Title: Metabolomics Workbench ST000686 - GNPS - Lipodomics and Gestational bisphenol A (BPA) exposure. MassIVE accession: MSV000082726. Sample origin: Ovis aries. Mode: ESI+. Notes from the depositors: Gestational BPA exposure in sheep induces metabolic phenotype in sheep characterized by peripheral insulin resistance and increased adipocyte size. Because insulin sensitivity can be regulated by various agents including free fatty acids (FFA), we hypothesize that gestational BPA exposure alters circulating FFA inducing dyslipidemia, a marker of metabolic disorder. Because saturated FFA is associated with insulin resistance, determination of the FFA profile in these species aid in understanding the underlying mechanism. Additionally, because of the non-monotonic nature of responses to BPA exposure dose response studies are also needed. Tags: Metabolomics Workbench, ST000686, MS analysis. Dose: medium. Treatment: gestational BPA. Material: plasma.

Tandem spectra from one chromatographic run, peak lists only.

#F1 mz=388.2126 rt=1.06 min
strong (>30%): 175.0158 315.1345 371.1984 371.2296 371.3136 388.2111
medium (5-30%): 88.1120 129.0535 133.0826 147.0638 163.0747 185.1292 231.0775 241.0615 259.0751 259.1892 306.2046 328.0802 328.1847 328.2205 332.1296 353.2696 371.2454
weak (<5%): 88.0761 314.1208

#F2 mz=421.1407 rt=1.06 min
strong (>30%): 421.1394
medium (5-30%): 256.9619 321.1405 338.9678 361.2090
weak (<5%): 104.9971 198.9605 256.9504 256.9948 262.9824 275.0092 287.1353 338.9431 343.1932 403.3234 404.2677

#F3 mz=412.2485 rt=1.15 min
strong (>30%): 100.1123 412.2450
medium (5-30%): 55.0589 83.0879 88.1106 133.0637 141.0675 177.1105 245.1124 279.1226 308.2430 371.1671 377.2662 395.3156
weak (<5%): 219.1696 318.1912

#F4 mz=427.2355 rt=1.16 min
strong (>30%): 427.2373
medium (5-30%): 59.0632 119.0817 119.0921 133.0632 262.9807 269.1997 329.1110 345.2471 367.1817 385.1732
weak (<5%): 88.1095 88.1184 134.0653 321.2003 344.9849 366.9769 395.1796

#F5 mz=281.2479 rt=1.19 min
strong (>30%): 149.0224 150.0258 151.0273
medium (5-30%): 121.0286 133.0658 135.0793 206.0890 207.0910 225.1051 263.2358 281.2451
weak (<5%): 71.0849 98.9744 119.0841 122.0336

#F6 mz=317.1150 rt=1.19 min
strong (>30%): 317.1133
medium (5-30%): 256.9620
weak (<5%): 214.9563 264.2390 274.9693 281.2746 282.2484 299.2017 300.2588

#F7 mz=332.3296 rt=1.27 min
strong (>30%): 119.0852 332.3300
medium (5-30%): 91.0566 117.0722 149.0586 212.2361
weak (<5%): 55.0564 115.0518 132.0995 137.0940 194.9091 227.1994 279.2336 283.1874 291.1702 315.1462

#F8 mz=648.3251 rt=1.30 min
strong (>30%): 485.2017 507.2477 566.3195 648.3186
medium (5-30%): 104.1062 531.2460 588.2986 590.3185 631.2775

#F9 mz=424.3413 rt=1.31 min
strong (>30%): 424.3423
medium (5-30%): 407.1516 407.3330
weak (<5%): 85.0294 131.0731 133.0843 149.0275 184.0706 292.2318 351.0904

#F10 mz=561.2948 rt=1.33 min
strong (>30%): 561.2958
medium (5-30%): 184.0736 395.0986 451.1604 502.2204
weak (<5%): 104.1077 105.1125 124.9994 165.0295 339.0275 501.1772 501.2231 526.3275 559.5005

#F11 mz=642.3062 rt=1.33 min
strong (>30%): 582.2840 642.3033
medium (5-30%): 343.1935 526.2595
weak (<5%): 104.1055 162.9442 184.0724 282.0388 296.0591 463.1917 467.1835 479.1837 523.2084 560.2919

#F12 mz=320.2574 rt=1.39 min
strong (>30%): 320.2566
medium (5-30%): 133.0627 200.0580 200.9853
weak (<5%): 147.1156 153.1321 303.2279 303.2475

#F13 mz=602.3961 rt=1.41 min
strong (>30%): 544.3372
medium (5-30%): 104.1086 184.0711 483.2483 542.3189

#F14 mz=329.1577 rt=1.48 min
strong (>30%): 98.9848 129.0176 157.0107 185.0802 187.1108 268.2622 329.1565
medium (5-30%): 71.0853 111.0085 139.0001 145.0634 157.0204 174.9879 176.9863 213.0748 213.1277 217.0316 251.0028 252.9952 269.1359 269.1870 269.2521 311.2538
weak (<5%): 68.9977 147.1189 269.1630 294.2488 297.2293

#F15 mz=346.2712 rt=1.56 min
strong (>30%): 98.9838 295.2015 311.2507 328.2815 329.0030 329.2563
medium (5-30%): 91.0527 121.0994 125.0992 153.0883 155.1013 159.1177 173.1292 174.9902 176.9861 186.1284 199.1647 237.1819 250.9984 252.9951 255.2336 256.2368 257.2344 263.9834 286.1641 315.2119 329.2334

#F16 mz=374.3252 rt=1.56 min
strong (>30%): 129.0897 374.3252
medium (5-30%): 255.2323 293.2093 325.2409 339.2455
weak (<5%): 147.1150 149.1295 173.0628 225.0896 247.2044 275.2042 297.2407 357.2613

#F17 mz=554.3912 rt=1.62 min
strong (>30%): 496.3374
medium (5-30%): 184.0728 478.3266 554.3896

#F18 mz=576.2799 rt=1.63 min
strong (>30%): 459.2453 518.3181 576.2766
medium (5-30%): 104.1083 477.2177 517.2909

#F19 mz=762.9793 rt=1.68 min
strong (>30%): 762.9758
medium (5-30%): 104.1067 515.3121
weak (<5%): 184.0730 296.0606 313.2686 478.3263 485.7715 496.3406 515.2838 515.8134 520.2662 534.2830 555.1726 658.2678 760.5076 760.9980

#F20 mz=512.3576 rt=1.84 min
strong (>30%): 184.0720 512.3593
medium (5-30%): 133.0856 185.0751 186.0766 327.2000 494.3510 495.3852
weak (<5%): 89.0611 124.9997 177.1099 457.1485

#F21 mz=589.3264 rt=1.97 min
strong (>30%): 589.3240
medium (5-30%): 59.0617 529.1504
weak (<5%): 59.0853 133.0855 184.0719 219.0510 263.0474 311.2524 320.1989 327.2892 425.3289 426.3322 445.2679 485.1862 504.3379 531.2863 537.7582

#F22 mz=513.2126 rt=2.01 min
strong (>30%): 457.1491 513.2116
medium (5-30%): 184.0723 185.0756 186.0768 495.3519

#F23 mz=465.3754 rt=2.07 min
strong (>30%): 213.0504 259.0104 283.1719 465.3787
medium (5-30%): 89.0600 112.9976 117.0111 133.0824 147.0197 159.0191 195.0402 223.0636 228.9979 258.1918 392.1636 405.1586 409.1261 433.3355
weak (<5%): 129.0116 165.0308 177.1122 305.2435 409.1115

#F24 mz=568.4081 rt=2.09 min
strong (>30%): 510.3516
medium (5-30%): 184.0713 492.3426 509.2597 553.2481 568.4034

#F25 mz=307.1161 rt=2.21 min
strong (>30%): 133.0647 307.1184
medium (5-30%): 83.0490 107.0876 111.0461 135.0796
weak (<5%): 55.0575 69.0347 91.0541 105.0696 123.1151 157.0594 191.1806 220.1826

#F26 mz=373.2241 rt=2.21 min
strong (>30%): 284.2658
medium (5-30%): 283.2614
weak (<5%): 313.2113

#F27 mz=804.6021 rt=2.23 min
strong (>30%): 804.6030
medium (5-30%): 591.3579
weak (<5%): 104.1059 133.0848 175.0992 177.1105 221.1378 265.1651 309.1861 353.2180 433.2020 489.2246 492.2749 503.3088 546.3538 547.3357 548.2969 684.3600 787.5527 787.5826

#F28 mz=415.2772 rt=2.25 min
strong (>30%): 295.1934 313.2040
medium (5-30%): 119.0850 355.2143 355.2509 415.2797
weak (<5%): 331.2134

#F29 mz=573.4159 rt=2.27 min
strong (>30%): 573.4141
medium (5-30%): 453.1807 471.1890 513.2368 553.2544
weak (<5%): 261.0444 279.0523 513.2003 532.1680 546.3492

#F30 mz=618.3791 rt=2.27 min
strong (>30%): 88.1129 531.2731 618.3716
medium (5-30%): 88.0768 119.0850 263.1259 397.2014 558.4428
weak (<5%): 235.1445 411.1784 433.2141 453.1757 533.3352 576.4490
